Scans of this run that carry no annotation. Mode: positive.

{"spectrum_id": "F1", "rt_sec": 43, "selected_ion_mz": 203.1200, "peak_mz": [176.0877,132.0751,127.0078,110.0428,107.0209,105.0412,87.0689,86.0647,84.0490,84.0133], "int": [77,257,115,45,56,102,45,1000,56,52]}

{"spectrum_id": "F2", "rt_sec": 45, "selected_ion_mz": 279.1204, "peak_mz": [137.0535,136.0504,119.0220,116.0428,91.0237,70.0312], "int": [82,1000,197,234,168,54]}

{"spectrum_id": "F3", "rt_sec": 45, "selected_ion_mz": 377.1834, "peak_mz": [359.1714,341.1605,293.1372,217.1085,216.1053,215.1212,198.0929,180.0815,150.0673,116.0429], "int": [75,317,358,117,1000,59,183,77,161,110]}

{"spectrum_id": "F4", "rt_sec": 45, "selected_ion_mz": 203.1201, "peak_mz": [187.0795,152.9736,132.0755,127.0068,115.0597,107.0195,105.0412,103.0258,86.0651,84.0507], "int": [82,86,220,319,80,110,762,81,1000,145]}

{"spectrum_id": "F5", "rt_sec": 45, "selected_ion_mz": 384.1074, "peak_mz": [301.1068,253.0593,252.0573,234.0456,206.0483,192.0317,188.0362,162.0551,136.0361,120.0538], "int": [123,103,1000,185,136,150,147,212,158,134]}

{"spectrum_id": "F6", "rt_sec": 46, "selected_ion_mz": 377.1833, "peak_mz": [359.1727,341.1594,293.1363,242.0860,217.1078,216.1051,215.1205,198.0929,150.0672,116.0426], "int": [75,314,359,71,100,1000,70,178,159,125]}

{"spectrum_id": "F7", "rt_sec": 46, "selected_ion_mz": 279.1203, "peak_mz": [137.0531,136.0504,119.0218,116.0429,91.0238,70.0310], "int": [56,1000,200,247,203,64]}

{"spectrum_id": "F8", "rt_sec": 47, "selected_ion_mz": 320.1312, "peak_mz": [276.1385,218.0638,217.0614,213.1048,186.0798,185.0775,159.0696,125.9983,107.0205,91.0234], "int": [304,125,766,83,75,820,83,177,152,1000]}

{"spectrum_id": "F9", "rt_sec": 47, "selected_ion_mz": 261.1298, "peak_mz": [200.1096,197.1083,175.0965,158.0696,132.0760,116.0425,110.0437,102.0251,86.0656,84.0124], "int": [99,327,155,127,414,132,86,241,700,1000]}

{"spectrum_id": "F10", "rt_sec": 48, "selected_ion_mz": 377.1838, "peak_mz": [359.1718,341.1606,294.1396,293.1363,217.1089,216.1050,215.1208,198.0925,150.0678,116.0434], "int": [84,331,73,412,116,1000,83,199,180,112]}

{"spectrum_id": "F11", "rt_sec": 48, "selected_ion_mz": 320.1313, "peak_mz": [276.1372,217.0616,185.0776,159.0685,144.0566,125.9986,110.0432,107.0205,92.0270,91.0236], "int": [253,777,843,273,84,212,210,149,115,1000]}

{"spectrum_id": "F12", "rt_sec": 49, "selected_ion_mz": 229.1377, "peak_mz": [229.1369,139.0976,127.0064,116.0431,86.0648,84.9967,71.0345,70.0311,69.0358], "int": [43,43,157,609,1000,328,41,597,132]}

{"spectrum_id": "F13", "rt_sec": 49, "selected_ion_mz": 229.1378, "peak_mz": [229.1385,127.0060,116.0432,86.0650,84.9969,71.0348,70.0312,69.0361], "int": [53,71,596,718,206,45,1000,76]}

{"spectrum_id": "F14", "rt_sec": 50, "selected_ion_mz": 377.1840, "peak_mz": [341.1610,294.1396,293.1371,242.0869,217.1082,216.1049,198.0933,180.0808,150.0676,116.0433], "int": [289,58,414,59,156,1000,193,85,176,116]}

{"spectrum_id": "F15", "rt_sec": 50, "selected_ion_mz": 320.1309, "peak_mz": [276.1387,217.0614,185.0785,159.0686,156.0537,144.0563,125.9983,116.0441,110.0425,91.0229], "int": [277,860,924,552,191,238,203,349,538,1000]}

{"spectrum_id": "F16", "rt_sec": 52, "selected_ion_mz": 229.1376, "peak_mz": [116.0431,86.0652,72.0470,70.0312,69.0358], "int": [949,689,84,1000,78]}

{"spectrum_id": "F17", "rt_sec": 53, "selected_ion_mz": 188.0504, "peak_mz": [170.0379,146.0358,144.0556,143.0485,142.0405,119.0411,118.0378,117.0307,115.0262,91.0234], "int": [108,361,258,656,226,83,1000,169,339,193]}

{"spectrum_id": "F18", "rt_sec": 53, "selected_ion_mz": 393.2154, "peak_mz": [357.1919,355.1758,339.1802,309.1687,307.1536,231.1250,230.1218,212.1095,188.0503,164.0845], "int": [248,150,160,744,156,151,1000,318,155,431]}

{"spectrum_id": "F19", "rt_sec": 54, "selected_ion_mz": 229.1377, "peak_mz": [117.0469,116.0430,86.0649,72.0474,70.0312,69.0359], "int": [41,1000,826,227,391,65]}

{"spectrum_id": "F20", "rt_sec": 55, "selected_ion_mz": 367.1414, "peak_mz": [332.1020,258.0970,229.0797,188.0504,183.0707,156.0572,146.0357,144.0563,130.0388,110.0428], "int": [257,164,453,1000,181,410,769,346,291,274]}

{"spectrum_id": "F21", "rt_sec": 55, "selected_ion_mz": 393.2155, "peak_mz": [357.1919,355.1767,309.1687,307.1531,230.1218,216.1052,212.1102,188.0502,164.0849,150.0675], "int": [208,183,568,241,1000,369,233,204,286,204]}

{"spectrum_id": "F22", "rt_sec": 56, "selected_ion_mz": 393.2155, "peak_mz": [357.1920,355.1770,309.1695,307.1533,231.1256,230.1217,216.1047,212.1103,164.0849,150.0674], "int": [107,208,311,266,98,1000,185,199,204,106]}

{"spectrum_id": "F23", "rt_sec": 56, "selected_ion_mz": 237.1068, "peak_mz": [192.0813,166.0637,132.0551,121.0571,120.0536,105.0405,103.0249], "int": [59,142,229,86,1000,51,79]}

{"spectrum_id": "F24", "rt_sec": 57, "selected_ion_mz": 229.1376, "peak_mz": [117.0471,116.0430,86.0650,70.0313], "int": [41,1000,449,284]}

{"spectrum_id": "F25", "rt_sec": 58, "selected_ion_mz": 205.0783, "peak_mz": [170.0379,159.0689,146.0357,144.0558,143.0482,142.0402,132.0548,130.0390,118.0377,115.0265], "int": [175,135,878,405,396,232,271,140,1000,165]}

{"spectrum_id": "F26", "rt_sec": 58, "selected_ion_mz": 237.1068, "peak_mz": [192.0818,166.0642,132.0551,131.0229,130.0391,121.0561,120.0537,103.0249], "int": [40,136,177,45,44,73,1000,71]}

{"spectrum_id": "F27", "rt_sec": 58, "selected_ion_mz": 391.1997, "peak_mz": [355.1764,309.1687,307.1531,231.1251,230.1217,216.1048,212.1104,164.0844,150.0667,116.0428], "int": [255,200,260,114,1000,69,172,133,62,81]}

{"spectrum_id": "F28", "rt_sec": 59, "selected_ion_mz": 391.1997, "peak_mz": [355.1762,309.1684,307.1528,231.1253,230.1216,216.1046,212.1102,164.0845,150.0676,116.0431], "int": [246,212,267,117,1000,68,200,167,71,86]}

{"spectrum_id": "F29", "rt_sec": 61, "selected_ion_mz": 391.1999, "peak_mz": [373.1881,355.1769,309.1691,307.1532,231.1250,230.1219,212.1095,194.0984,164.0845,116.0427], "int": [70,242,217,320,122,1000,216,68,161,74]}

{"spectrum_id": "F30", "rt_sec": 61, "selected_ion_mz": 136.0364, "peak_mz": [136.0367,120.0115,119.0076,109.0224,94.0093,91.9953,66.9964], "int": [795,115,1000,58,80,100,50]}

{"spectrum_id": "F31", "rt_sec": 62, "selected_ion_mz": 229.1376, "peak_mz": [117.0465,116.0429,86.0649,70.0316], "int": [40,1000,412,360]}

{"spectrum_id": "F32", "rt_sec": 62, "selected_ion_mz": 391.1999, "peak_mz": [355.1768,309.1687,307.1527,248.1326,231.1248,230.1216,229.1371,212.1099,164.0844,116.0429], "int": [239,195,290,67,117,1000,66,169,154,74]}

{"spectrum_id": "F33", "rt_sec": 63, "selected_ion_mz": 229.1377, "peak_mz": [117.0459,116.0431,86.0649,70.0312], "int": [46,1000,488,343]}

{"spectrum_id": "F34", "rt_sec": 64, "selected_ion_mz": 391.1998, "peak_mz": [373.1888,355.1763,309.1685,307.1530,231.1254,230.1218,212.1097,194.0975,164.0841,116.0430], "int": [74,283,184,360,117,1000,191,75,143,92]}

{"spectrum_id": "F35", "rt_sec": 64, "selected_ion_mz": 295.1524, "peak_mz": [166.0635,165.0320,136.0365,120.0533,86.0650], "int": [56,49,1000,160,129]}

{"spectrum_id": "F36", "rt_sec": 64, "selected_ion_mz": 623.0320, "peak_mz": [623.0325,558.0137,541.0067,540.0035,477.9849,475.9860,455.9820,415.9667,413.9688,393.9631], "int": [1000,282,99,837,355,176,141,79,98,173]}

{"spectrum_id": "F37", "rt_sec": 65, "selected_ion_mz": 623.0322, "peak_mz": [623.0325,558.0152,541.0066,540.0031,477.9852,475.9904,455.9826,415.9681,413.9685,393.9642], "int": [1000,233,78,775,274,151,142,105,81,169]}

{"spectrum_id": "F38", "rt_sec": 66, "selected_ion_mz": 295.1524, "peak_mz": [166.0656,165.0324,136.0368,120.0537,86.0658,84.0136], "int": [81,77,1000,234,130,67]}

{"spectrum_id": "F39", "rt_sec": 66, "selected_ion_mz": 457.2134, "peak_mz": [421.1913,403.1787,374.1681,373.1677,260.0765,230.1214,212.1100,196.1138,164.0866,86.0649], "int": [299,147,159,1000,232,985,359,152,663,309]}

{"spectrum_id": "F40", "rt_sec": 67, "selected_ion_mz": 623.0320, "peak_mz": [623.0306,558.0145,540.0032,477.9846,475.9888,455.9831,415.9655,413.9706,393.9633,331.9419], "int": [1000,249,829,303,150,135,130,105,144,78]}

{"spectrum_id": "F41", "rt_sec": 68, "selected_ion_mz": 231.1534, "peak_mz": [132.0766,127.0054,117.0477,116.0430,86.0650,72.0473,70.0316], "int": [87,45,67,961,657,1000,391]}

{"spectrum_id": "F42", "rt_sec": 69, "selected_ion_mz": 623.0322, "peak_mz": [623.0316,558.0149,540.0037,477.9858,475.9890,455.9830,415.9655,413.9706,393.9628,331.9445], "int": [1000,274,780,289,182,164,95,108,162,85]}

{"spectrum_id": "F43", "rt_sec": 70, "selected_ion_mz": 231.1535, "peak_mz": [132.0757,127.0071,117.0470,116.0426,87.0675,86.0648,73.0501,72.0474,70.0312], "int": [79,44,62,727,42,417,48,1000,318]}

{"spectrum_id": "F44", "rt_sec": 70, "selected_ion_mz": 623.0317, "peak_mz": [623.0314,558.0141,540.0034,477.9849,475.9892,455.9828,415.9676,413.9696,393.9618,331.9418], "int": [1000,279,859,266,193,149,115,126,157,89]}

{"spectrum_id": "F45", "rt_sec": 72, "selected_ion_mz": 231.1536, "peak_mz": [132.0762,127.0048,117.0460,116.0428,86.0648,72.0475,70.0313], "int": [66,43,51,543,366,1000,290]}

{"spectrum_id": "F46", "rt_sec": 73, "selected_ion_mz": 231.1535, "peak_mz": [132.0753,127.0041,117.0436,116.0432,86.0648,73.0496,72.0473,70.0308], "int": [80,57,41,751,529,43,1000,216]}

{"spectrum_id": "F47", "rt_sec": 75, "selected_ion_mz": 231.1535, "peak_mz": [132.0752,127.0062,117.0476,116.0424,87.0677,86.0647,72.0472,70.0314], "int": [76,68,63,1000,83,574,955,465]}

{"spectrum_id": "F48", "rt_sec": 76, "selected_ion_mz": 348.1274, "peak_mz": [304.1359,247.0508,245.0578,217.0613,185.0774,183.0698,127.0069,125.9987,119.0209,91.0234], "int": [198,125,983,213,1000,188,270,489,255,265]}

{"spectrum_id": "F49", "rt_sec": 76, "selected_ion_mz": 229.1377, "peak_mz": [127.0057,117.0475,116.0430,105.0413,86.0656,84.9269,72.0471,70.0316], "int": [76,42,1000,40,548,41,532,397]}

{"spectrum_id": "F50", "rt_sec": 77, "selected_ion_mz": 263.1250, "peak_mz": [151.0518,148.9873,146.0345,136.0489,130.9772,120.0557,110.0437,91.0244,86.0649,70.0313], "int": [131,99,126,91,110,143,83,133,154,1000]}

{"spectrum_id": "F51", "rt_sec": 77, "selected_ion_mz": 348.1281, "peak_mz": [304.1324,246.0580,245.0589,186.0783,185.0773,183.0712,127.0060,125.9980,119.0205,91.0239], "int": [103,113,601,142,1000,160,266,479,245,172]}

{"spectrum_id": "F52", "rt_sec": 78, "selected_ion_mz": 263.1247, "peak_mz": [261.1068,151.0496,133.0087,130.9763,129.0778,120.0552,110.0415,95.0552,86.0654,70.0316], "int": [88,148,106,120,85,218,104,115,314,1000]}

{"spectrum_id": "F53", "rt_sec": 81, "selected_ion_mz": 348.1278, "peak_mz": [304.1345,246.0582,245.0585,217.0607,185.0781,183.0727,127.0057,125.9970,119.0220,91.0239], "int": [266,121,831,106,1000,224,156,502,164,137]}

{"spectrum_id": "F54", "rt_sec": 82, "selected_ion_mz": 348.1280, "peak_mz": [304.1367,246.0627,245.0585,217.0606,185.0771,183.0720,127.0065,125.9990,119.0216,91.0230], "int": [246,115,994,234,1000,213,318,603,385,149]}

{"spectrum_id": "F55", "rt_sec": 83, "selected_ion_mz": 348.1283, "peak_mz": [304.1363,246.0623,245.0588,217.0617,185.0778,183.0703,127.0057,125.9984,119.0216,91.0249], "int": [228,157,902,167,1000,189,192,506,373,239]}

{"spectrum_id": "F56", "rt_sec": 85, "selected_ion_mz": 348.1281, "peak_mz": [304.1368,245.0581,217.0614,186.0810,185.0772,183.0701,127.0064,125.9983,119.0218,91.0237], "int": [144,745,148,106,1000,202,190,424,200,232]}

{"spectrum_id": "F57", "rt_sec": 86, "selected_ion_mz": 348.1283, "peak_mz": [304.1350,246.0626,245.0591,217.0611,185.0779,183.0726,127.0051,125.9983,119.0217,91.0234], "int": [230,95,816,154,1000,218,297,524,289,256]}

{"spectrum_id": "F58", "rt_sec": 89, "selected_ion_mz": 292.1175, "peak_mz": [205.0783,189.0555,188.0504,170.0396,159.0683,146.0355,144.0570,136.0509,120.0536,118.0368], "int": [72,172,1000,93,210,516,146,102,405,99]}

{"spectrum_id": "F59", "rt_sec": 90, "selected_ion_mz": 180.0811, "peak_mz": [178.1116,121.0402,120.0540,105.0161,103.0247,91.0220], "int": [120,42,1000,93,425,40]}

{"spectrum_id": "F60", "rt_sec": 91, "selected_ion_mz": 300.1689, "peak_mz": [256.1712,229.1379,198.0954,197.0907,143.0033,136.0358,128.0068,127.0063,110.0441,70.0312], "int": [81,110,49,423,41,68,70,1000,43,51]}

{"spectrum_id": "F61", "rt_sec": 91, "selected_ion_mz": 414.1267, "peak_mz": [308.0795,233.0417,179.0277,163.0026,161.9996,143.9873,130.0240,115.9907,107.0206,75.9887], "int": [180,341,1000,84,867,182,203,160,689,140]}

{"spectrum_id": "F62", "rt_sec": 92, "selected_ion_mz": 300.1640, "peak_mz": [256.1705,229.1375,198.0937,197.0915,143.0040,136.0376,127.0060,107.0199,99.9924], "int": [101,46,88,512,45,47,1000,49,41]}

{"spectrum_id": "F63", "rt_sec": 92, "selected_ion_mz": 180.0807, "peak_mz": [178.1131,136.0151,121.0580,120.0536,103.0254,97.9377,84.0512,77.0064], "int": [162,47,56,1000,457,47,51,72]}

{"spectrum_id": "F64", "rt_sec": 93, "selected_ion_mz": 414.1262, "peak_mz": [308.0791,233.0431,179.0273,161.9992,143.9874,142.0075,130.0238,115.9887,107.0205,75.9887], "int": [163,455,965,915,162,121,142,164,1000,165]}

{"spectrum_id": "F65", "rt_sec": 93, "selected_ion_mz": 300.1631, "peak_mz": [256.1685,229.1366,213.0875,198.0916,197.0921,129.0033,128.0084,127.0061,120.0550,70.0317], "int": [106,76,61,61,429,74,53,1000,58,65]}

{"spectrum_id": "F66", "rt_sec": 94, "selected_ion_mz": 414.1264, "peak_mz": [308.0796,233.0423,179.0274,161.9993,143.9864,142.0073,130.0236,115.9887,107.0204,75.9887], "int": [139,358,1000,851,178,120,117,119,928,199]}

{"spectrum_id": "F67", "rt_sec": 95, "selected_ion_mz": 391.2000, "peak_mz": [355.1774,309.1687,307.1532,231.1252,230.1218,229.1374,212.1094,164.0841,150.0681,116.0429], "int": [286,134,360,115,1000,70,142,124,82,89]}

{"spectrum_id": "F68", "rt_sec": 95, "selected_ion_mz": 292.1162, "peak_mz": [205.0778,189.0532,188.0501,159.0702,146.0355,144.0561,136.0497,132.0559,130.0388,120.0530], "int": [83,83,1000,152,604,126,90,133,90,116]}

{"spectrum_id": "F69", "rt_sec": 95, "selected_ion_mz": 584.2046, "peak_mz": [454.1366,437.1453,436.1258,379.0997,326.0930,325.0888,231.0249,177.0096,149.0503,147.0350], "int": [188,135,103,92,134,1000,290,125,153,352]}

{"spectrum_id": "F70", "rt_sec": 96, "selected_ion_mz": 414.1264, "peak_mz": [308.0797,233.0416,179.0272,161.9992,143.9870,142.0079,130.0242,115.9887,107.0204,75.9884], "int": [142,310,1000,836,185,115,176,132,962,229]}

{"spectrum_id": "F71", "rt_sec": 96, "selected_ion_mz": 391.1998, "peak_mz": [355.1763,309.1694,307.1534,242.0863,231.1266,230.1220,216.1064,212.1101,164.0845,116.0433], "int": [295,84,333,75,105,1000,72,167,102,100]}

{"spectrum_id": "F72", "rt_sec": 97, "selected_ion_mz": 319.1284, "peak_mz": [243.0611,188.0504,170.0392,169.0532,159.0688,146.0360,144.0563,130.0397,110.0420,107.0206], "int": [141,1000,137,182,166,412,135,377,157,210]}

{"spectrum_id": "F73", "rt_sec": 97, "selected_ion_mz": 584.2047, "peak_mz": [558.0150,454.1383,437.1432,436.1277,326.0918,325.0893,231.0254,177.0118,149.0518,147.0341], "int": [101,270,134,95,116,1000,218,132,109,497]}

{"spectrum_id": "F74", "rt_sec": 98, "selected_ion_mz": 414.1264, "peak_mz": [308.0783,233.0424,179.0277,161.9993,143.9871,142.0072,130.0240,115.9891,107.0205,75.9886], "int": [146,320,996,899,204,127,157,170,1000,223]}

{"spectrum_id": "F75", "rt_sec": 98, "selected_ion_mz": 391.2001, "peak_mz": [373.1890,355.1765,309.1683,308.1571,307.1529,231.1255,230.1219,212.1100,164.0841,116.0433], "int": [78,307,78,73,410,132,1000,182,141,90]}

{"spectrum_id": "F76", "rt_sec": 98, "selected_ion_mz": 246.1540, "peak_mz": [246.1529,187.0745,144.0760,120.0530,107.0203,86.0640,86.0009,84.9968], "int": [123,88,47,66,165,64,67,1000]}

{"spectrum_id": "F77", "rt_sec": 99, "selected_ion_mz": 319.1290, "peak_mz": [243.0610,188.0506,171.0703,170.0387,159.0701,146.0365,144.0566,130.0389,110.0434,107.0203], "int": [258,1000,189,189,158,399,173,429,205,170]}

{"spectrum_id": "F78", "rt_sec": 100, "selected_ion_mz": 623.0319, "peak_mz": [623.0322,558.0141,540.0040,477.9851,475.9895,455.9845,415.9644,413.9701,393.9632,331.9452], "int": [1000,237,778,287,170,143,98,85,161,88]}

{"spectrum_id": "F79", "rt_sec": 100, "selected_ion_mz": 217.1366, "peak_mz": [200.1094,171.1288,144.0561,130.0242,102.0260,94.9803,91.0232,88.0802,84.9972,84.0127], "int": [743,129,367,480,76,82,130,117,82,1000]}

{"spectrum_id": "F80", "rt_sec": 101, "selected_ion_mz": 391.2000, "peak_mz": [373.1888,355.1770,307.1536,248.1329,231.1252,230.1215,212.1106,194.0983,164.0851,116.0427], "int": [70,291,371,82,105,1000,196,72,135,105]}

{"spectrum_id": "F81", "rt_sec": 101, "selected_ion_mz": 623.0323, "peak_mz": [623.0323,558.0157,541.0074,540.0043,477.9856,475.9897,455.9818,415.9656,413.9687,393.9654], "int": [1000,281,106,884,305,168,161,97,99,140]}

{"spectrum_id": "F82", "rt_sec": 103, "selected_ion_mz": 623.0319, "peak_mz": [623.0317,558.0146,540.0043,477.9866,475.9898,455.9826,415.9648,413.9683,393.9644,331.9457], "int": [1000,197,792,284,152,127,113,95,140,78]}

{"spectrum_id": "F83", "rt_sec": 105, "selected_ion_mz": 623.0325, "peak_mz": [623.0319,558.0158,541.0073,540.0042,477.9845,475.9890,455.9816,415.9663,413.9704,393.9631], "int": [1000,250,96,821,314,154,137,98,93,170]}

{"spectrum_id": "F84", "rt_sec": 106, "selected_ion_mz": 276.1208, "peak_mz": [205.0791,189.0540,188.0501,170.0385,159.0686,146.0359,144.0563,132.0542,130.0395,118.0367], "int": [61,113,1000,101,127,644,166,105,65,99]}

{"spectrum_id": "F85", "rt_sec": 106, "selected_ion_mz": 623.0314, "peak_mz": [623.0311,558.0136,541.0068,540.0038,477.9844,475.9876,455.9829,415.9633,393.9632,331.9434], "int": [1000,238,88,898,308,174,167,104,159,104]}

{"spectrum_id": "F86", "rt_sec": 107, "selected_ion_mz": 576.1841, "peak_mz": [386.0916,289.0339,256.0662,245.0400,238.0547,226.0545,208.0417,179.0270,130.0233,107.0205], "int": [385,290,398,374,656,319,1000,769,365,413]}

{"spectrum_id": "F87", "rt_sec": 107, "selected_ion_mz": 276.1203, "peak_mz": [205.0774,189.0534,188.0506,170.0407,159.0694,146.0359,144.0559,132.0557,130.0388,118.0372], "int": [72,117,1000,66,132,628,131,83,58,73]}

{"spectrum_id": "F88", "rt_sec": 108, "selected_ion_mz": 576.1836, "peak_mz": [492.1379,289.0339,256.0672,245.0412,238.0544,226.0544,208.0417,179.0272,130.0241,107.0201], "int": [470,376,442,354,1000,283,871,811,300,414]}

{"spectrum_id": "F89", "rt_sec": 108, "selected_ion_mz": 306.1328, "peak_mz": [205.0790,189.0532,188.0506,159.0685,146.0356,144.0563,132.0560,130.0392,110.0420,107.0194], "int": [117,187,1000,127,394,106,90,87,78,66]}

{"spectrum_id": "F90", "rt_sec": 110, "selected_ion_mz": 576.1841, "peak_mz": [492.1358,291.0534,289.0340,274.0746,256.0656,245.0453,238.0535,208.0413,179.0283,107.0207], "int": [431,226,244,325,261,333,832,1000,565,483]}

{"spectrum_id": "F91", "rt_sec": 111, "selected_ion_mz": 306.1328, "peak_mz": [245.0763,205.0779,189.0530,188.0499,170.0381,159.0685,146.0355,144.0571,132.0549,129.0404], "int": [59,77,136,1000,74,101,416,153,64,59]}

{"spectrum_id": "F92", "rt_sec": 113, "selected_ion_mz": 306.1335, "peak_mz": [205.0801,189.0535,188.0505,159.0693,147.0386,146.0352,144.0573,132.0553,130.0408,118.0372], "int": [114,78,1000,113,50,370,203,56,58,77]}

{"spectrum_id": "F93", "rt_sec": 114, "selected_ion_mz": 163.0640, "peak_mz": [121.0572,120.0530,105.0157,103.0252,102.0195,94.0455,93.0393,91.0240,77.0057], "int": [97,692,213,1000,55,80,139,125,139]}

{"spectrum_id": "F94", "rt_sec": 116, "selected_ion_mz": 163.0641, "peak_mz": [121.0565,120.0538,105.0156,103.0252,102.0166,95.0193,93.0377,91.0242,77.0057], "int": [46,750,83,1000,90,69,98,129,169]}

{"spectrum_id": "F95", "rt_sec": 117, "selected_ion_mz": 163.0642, "peak_mz": [121.0580,120.0535,105.0165,104.0292,103.0248,93.0396,91.0232,77.0053], "int": [49,594,126,121,1000,50,163,142]}

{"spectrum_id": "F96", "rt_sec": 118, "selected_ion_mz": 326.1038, "peak_mz": [326.1042,280.1513,267.1162,249.1014,245.0836,229.1359,227.1209,196.0328,148.0713,98.0301], "int": [942,314,1000,84,65,141,101,89,66,254]}

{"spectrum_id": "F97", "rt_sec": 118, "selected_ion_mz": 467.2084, "peak_mz": [246.0877,245.0851,185.0477], "int": [159,1000,212]}

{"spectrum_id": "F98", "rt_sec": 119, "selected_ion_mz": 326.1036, "peak_mz": [326.1029,280.1519,268.1217,267.1170,229.1381,227.1214,196.0308,110.0439,98.0309,86.0629], "int": [1000,492,104,968,75,71,78,139,128,83]}

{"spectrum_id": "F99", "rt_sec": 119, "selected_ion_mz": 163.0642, "peak_mz": [120.0534,120.0279,118.0378,105.0198,104.0279,103.0251,95.0190,93.0391,91.0238,77.0056], "int": [563,56,49,51,63,1000,73,101,65,110]}

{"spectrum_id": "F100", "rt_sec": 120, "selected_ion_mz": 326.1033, "peak_mz": [326.1034,281.1517,280.1528,268.1205,267.1166,229.1380,115.0591,110.0426,98.0305,70.0316], "int": [1000,116,636,109,867,236,81,93,197,102]}

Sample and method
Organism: Arrhenia epichysium
Mass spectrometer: impact HD
Material: mushroom fruiting body tissue
Extract: methanol
Setting: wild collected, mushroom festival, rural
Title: Mount Pisgah Mushrooms 2019 Samples
MassIVE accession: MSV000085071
